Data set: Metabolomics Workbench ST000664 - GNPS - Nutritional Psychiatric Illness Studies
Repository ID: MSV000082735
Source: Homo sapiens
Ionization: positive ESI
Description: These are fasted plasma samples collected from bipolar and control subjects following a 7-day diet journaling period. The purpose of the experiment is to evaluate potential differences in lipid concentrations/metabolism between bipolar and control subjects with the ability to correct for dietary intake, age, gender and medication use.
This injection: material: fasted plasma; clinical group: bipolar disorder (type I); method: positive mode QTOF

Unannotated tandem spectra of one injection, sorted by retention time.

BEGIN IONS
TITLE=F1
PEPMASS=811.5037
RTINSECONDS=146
617.4721 100
617.1735 16
811.4943 5
END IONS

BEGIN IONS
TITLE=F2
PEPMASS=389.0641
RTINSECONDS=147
195.0361 100
116.9679 28
371.0547 18
389.0668 6
134.9786 4
END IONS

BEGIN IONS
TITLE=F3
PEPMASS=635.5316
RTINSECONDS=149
635.5221 100
195.0356 39
515.2367 30
59.0628 22
617.4651 12
441.3000 11
232.9781 3
321.2177 3
293.0006 3
516.2495 3
END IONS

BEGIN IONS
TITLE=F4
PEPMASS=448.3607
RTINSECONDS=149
448.3582 100
59.0637 32
195.0357 13
196.0444 7
254.0973 6
END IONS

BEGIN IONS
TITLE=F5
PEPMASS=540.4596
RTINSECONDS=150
505.4265 100
523.4271 71
327.2018 27
469.3993 25
487.3990 21
487.4298 17
480.1902 10
459.4030 9
371.3261 9
357.2961 7
END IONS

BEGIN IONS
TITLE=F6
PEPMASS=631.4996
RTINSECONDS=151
546.3500 100
487.2775 42
327.2278 31
59.0620 22
573.4437 8
195.0336 6
253.0893 5
104.1088 4
571.3098 3
571.3604 3
END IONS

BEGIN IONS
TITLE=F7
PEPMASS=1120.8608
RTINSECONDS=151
546.3481 100
524.3679 73
525.3724 40
526.3764 17
487.2700 7
547.3552 4
778.3198 3
END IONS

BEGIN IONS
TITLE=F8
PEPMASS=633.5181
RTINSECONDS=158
633.5174 100
59.0630 17
355.2145 4
353.1990 4
615.4285 3
515.2410 2
548.3561 1
299.1406 1
467.1558 1
337.2030 1
END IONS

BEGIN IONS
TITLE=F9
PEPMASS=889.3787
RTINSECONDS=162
253.0889 100
195.0353 32
695.3575 28
889.3802 25
59.0627 7
END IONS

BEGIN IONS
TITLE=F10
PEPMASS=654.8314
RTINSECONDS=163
637.3030 100
581.2411 59
638.3080 37
525.1790 17
582.2452 13
337.0233 6
393.0854 6
469.1163 3
END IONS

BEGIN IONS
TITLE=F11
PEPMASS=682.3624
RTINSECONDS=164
682.3599 100
637.2992 22
581.2381 12
525.1787 3
393.0822 1
END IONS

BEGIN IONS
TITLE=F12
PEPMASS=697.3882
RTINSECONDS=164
637.3008 100
581.2396 31
59.0629 10
638.3068 8
525.1749 7
END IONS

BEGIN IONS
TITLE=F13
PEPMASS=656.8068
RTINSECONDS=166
639.3096 100
637.3027 51
583.2468 38
581.2399 18
656.8096 12
527.1871 9
640.3121 9
582.2421 9
654.3287 6
526.1849 5
END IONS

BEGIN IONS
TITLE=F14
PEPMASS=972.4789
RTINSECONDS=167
637.3018 100
654.3294 22
972.4811 21
581.2393 15
END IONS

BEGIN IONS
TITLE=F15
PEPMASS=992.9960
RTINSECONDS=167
637.3035 100
695.3542 79
654.3418 32
581.2372 18
992.9998 8
337.3387 5
525.1890 4
END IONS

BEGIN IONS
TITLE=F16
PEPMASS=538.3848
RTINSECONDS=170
538.3834 100
184.0739 32
503.4053 20
521.4144 15
520.3777 8
104.1095 5
223.1697 5
485.4023 3
251.2035 2
391.3554 2
END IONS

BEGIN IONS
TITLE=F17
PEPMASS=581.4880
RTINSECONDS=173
581.4803 100
525.1702 14
469.1133 14
337.0210 13
563.4855 13
59.0643 12
527.4702 10
195.0437 6
546.4762 4
299.2595 4
END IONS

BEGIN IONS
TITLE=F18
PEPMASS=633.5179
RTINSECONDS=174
633.5159 100
59.0633 18
353.1993 4
335.1986 2
195.0360 2
615.4276 2
373.2188 1
371.2158 1
355.2042 1
355.2237 1
END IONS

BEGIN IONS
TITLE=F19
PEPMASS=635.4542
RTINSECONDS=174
635.4581 100
355.2127 14
373.2264 4
59.0625 2
337.2060 2
633.4097 1
353.1885 1
353.2088 1
335.1831 1
END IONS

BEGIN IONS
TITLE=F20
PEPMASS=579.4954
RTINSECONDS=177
579.4931 100
561.4835 49
543.4689 17
562.4386 6
245.2228 5
515.4815 3
59.0621 3
525.4482 3
263.2329 2
185.1153 2
END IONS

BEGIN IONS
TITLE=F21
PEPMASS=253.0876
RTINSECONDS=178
195.0362 100
116.9687 45
59.0629 34
253.0897 11
134.9796 6
END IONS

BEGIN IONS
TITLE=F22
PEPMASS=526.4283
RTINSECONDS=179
526.4262 100
327.2000 23
509.3985 15
491.4140 9
133.0844 9
89.0609 9
184.0715 7
177.1117 6
445.3902 6
185.0758 5
END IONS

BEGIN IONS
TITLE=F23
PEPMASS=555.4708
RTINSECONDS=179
555.4704 100
372.0965 82
371.1030 55
355.0723 52
356.0695 49
281.0541 25
59.0629 23
268.0059 20
207.0298 18
538.1609 17
END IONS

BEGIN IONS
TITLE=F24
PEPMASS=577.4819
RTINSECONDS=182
577.4753 100
559.4660 66
391.3565 10
541.4534 10
523.4431 7
405.3704 6
279.2311 4
435.1594 3
195.0332 3
293.2461 3
END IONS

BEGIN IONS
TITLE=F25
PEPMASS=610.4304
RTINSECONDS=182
610.4256 100
417.3692 88
151.0750 38
557.3801 26
482.3712 13
593.4075 6
593.4752 5
441.3680 5
575.4572 4
175.0751 4
END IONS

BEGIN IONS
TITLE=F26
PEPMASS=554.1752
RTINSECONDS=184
371.1007 100
355.0703 71
223.0643 32
266.9975 23
281.0508 18
554.1806 17
207.0341 8
297.0814 8
537.1580 5
445.1141 5
END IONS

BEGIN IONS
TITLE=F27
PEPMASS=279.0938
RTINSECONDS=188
279.0916 100
98.9762 44
201.0457 40
149.0233 39
158.9970 26
159.0316 12
219.0531 11
177.0061 5
121.0308 4
205.0893 3
END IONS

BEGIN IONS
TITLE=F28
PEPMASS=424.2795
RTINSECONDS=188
424.2809 100
237.1498 52
239.1473 48
133.0796 27
389.3364 25
364.1945 20
407.2761 16
407.3380 16
149.0219 13
407.2405 10
END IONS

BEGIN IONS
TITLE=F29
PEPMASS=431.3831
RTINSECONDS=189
431.3890 100
237.0828 90
195.0355 53
312.3015 21
244.1917 19
116.9688 18
228.1999 17
173.1314 12
413.3564 6
163.1528 6
END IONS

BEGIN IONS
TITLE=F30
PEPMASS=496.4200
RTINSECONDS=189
496.4149 100
283.1759 72
184.0733 43
479.3995 35
478.3334 31
443.3790 26
461.3874 20
177.1157 17
133.0878 16
313.2706 11
END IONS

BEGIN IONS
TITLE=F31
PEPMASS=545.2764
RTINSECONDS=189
435.1680 100
545.2791 41
229.0017 24
379.1124 18
183.0395 13
272.0647 9
END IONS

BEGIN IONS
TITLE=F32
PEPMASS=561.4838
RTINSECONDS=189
561.4879 100
543.4814 14
525.4598 10
543.4566 5
217.0206 3
137.1306 1
279.2366 1
59.0612 1
END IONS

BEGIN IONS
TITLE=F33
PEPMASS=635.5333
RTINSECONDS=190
635.5272 100
355.2161 40
373.2286 19
59.0632 18
337.1943 7
575.2467 4
441.3323 3
353.1996 3
END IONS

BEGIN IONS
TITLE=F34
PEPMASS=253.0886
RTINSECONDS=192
195.0353 100
116.9680 59
59.0632 38
253.0895 10
134.9783 6
END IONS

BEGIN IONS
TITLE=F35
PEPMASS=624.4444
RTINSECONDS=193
431.3860 100
624.4439 62
165.0905 40
607.4119 15
END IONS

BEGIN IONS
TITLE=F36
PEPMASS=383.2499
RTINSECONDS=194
323.2254 100
383.2472 24
341.2368 24
324.2298 4
END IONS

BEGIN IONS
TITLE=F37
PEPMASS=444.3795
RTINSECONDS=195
324.2277 100
444.3777 49
59.0631 38
323.2245 33
384.2495 32
310.2150 29
342.2413 25
100.1120 10
309.2040 9
341.2334 9
END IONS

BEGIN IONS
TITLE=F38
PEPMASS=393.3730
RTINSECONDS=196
376.2599 100
352.3156 24
149.0239 24
209.1290 24
217.0205 16
393.3752 15
375.3665 15
113.1334 14
375.2189 8
293.1860 7
END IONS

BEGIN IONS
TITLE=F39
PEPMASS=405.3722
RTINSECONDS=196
405.3691 100
323.2244 13
370.2992 10
345.2142 5
327.2863 5
195.0361 4
321.2872 3
81.0713 3
165.1669 2
67.0572 2
END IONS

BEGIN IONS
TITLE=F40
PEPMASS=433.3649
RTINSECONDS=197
433.3632 100
195.0410 8
415.3630 5
415.3171 5
116.9709 3
415.3366 3
303.2710 3
239.0003 2
155.0485 1
END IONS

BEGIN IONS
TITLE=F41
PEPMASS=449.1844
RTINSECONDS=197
449.1831 100
367.2789 72
243.0172 25
389.2621 13
117.0099 12
104.9933 10
149.0371 7
417.1542 7
147.0212 6
417.1465 5
END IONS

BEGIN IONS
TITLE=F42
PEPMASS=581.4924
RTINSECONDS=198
521.2483 100
563.5029 74
195.0351 51
564.4956 39
545.4792 34
443.3274 31
59.0613 30
219.1701 30
238.9982 23
564.4854 17
END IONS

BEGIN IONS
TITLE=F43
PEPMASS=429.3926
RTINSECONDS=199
371.0522 100
281.2468 65
263.2347 42
383.3331 42
394.3930 34
268.2591 32
327.2972 31
245.2309 27
412.3501 26
195.0345 24
END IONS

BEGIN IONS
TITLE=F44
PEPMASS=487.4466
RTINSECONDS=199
307.2453 100
487.4480 65
427.2850 50
427.0201 32
367.2749 30
367.3064 28
59.0624 28
426.9942 24
427.3243 18
427.3646 17
END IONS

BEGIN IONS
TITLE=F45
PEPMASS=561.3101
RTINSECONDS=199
217.0182 100
561.3049 23
367.2783 14
END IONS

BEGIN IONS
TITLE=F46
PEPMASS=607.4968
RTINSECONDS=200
323.2245 100
607.4956 96
341.2378 26
547.2509 16
219.1762 12
413.2729 8
59.0621 7
565.2403 4
554.4526 3
503.2362 3
END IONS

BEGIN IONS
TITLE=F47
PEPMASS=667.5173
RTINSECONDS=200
667.5136 100
323.2261 43
607.4943 35
309.2112 19
341.2357 10
383.2506 9
327.2175 6
625.5302 3
649.5076 2
88.0764 1
END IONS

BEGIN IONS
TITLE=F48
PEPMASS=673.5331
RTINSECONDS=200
329.2430 100
673.5299 61
367.2787 14
613.4949 9
195.0383 6
548.0144 4
328.2066 4
389.2583 3
END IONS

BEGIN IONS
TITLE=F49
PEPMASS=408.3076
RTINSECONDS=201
250.1774 100
221.1746 80
408.3075 56
266.1707 26
362.3015 24
81.0197 14
206.1522 11
220.1673 11
178.1197 8
192.1351 8
END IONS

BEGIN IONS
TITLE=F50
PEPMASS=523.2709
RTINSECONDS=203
523.2745 100
238.9978 97
217.0164 28
195.0331 27
506.4236 20
189.1598 12
465.2606 8
207.1724 7
316.2986 7
217.0257 6
END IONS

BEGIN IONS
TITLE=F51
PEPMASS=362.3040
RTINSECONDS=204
327.2878 100
345.3001 50
253.2517 24
362.3055 6
271.2651 5
71.0869 4
97.1024 4
137.1326 4
95.0846 3
57.0733 3
END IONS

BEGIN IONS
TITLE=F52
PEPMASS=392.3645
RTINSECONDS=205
59.0634 100
392.3620 47
149.0241 36
234.2021 12
204.1978 8
351.3044 5
113.0615 5
150.0234 5
280.1637 5
167.0334 4
END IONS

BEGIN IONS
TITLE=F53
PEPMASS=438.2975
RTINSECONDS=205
421.2674 100
169.0260 84
239.1489 20
112.9992 17
421.3515 12
133.0854 6
END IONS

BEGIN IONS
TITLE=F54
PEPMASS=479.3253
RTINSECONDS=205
479.3222 100
59.0622 57
461.3919 19
END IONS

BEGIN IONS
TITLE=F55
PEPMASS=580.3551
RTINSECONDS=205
195.0351 100
580.3520 20
116.9672 10
562.4933 6
END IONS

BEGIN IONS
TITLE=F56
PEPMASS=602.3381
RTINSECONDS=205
408.3116 100
217.0204 64
250.1752 32
362.2997 25
221.1683 17
266.1738 15
221.1858 14
166.0202 12
195.0421 5
482.3023 4
END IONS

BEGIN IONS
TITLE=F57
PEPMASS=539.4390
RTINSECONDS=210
539.4348 100
59.0627 25
419.2155 12
195.0368 11
374.9857 7
468.3935 6
373.0792 5
521.4344 5
504.3976 5
479.2424 5
END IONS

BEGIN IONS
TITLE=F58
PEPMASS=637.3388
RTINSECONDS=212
637.3356 100
581.2722 18
525.2092 7
353.1889 6
628.9582 4
525.1732 3
59.0635 3
581.2267 3
353.1713 2
297.1172 2
END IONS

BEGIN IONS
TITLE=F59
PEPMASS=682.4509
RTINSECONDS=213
682.4464 100
637.3387 81
637.3654 23
581.2792 14
353.1838 8
619.4291 8
59.0621 8
608.2486 5
297.1232 4
133.0699 3
END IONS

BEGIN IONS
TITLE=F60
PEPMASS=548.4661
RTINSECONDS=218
548.4627 100
531.4418 89
279.2321 40
251.1987 38
513.4268 10
495.4106 8
383.2834 6
215.1801 6
531.2776 5
137.1321 4
END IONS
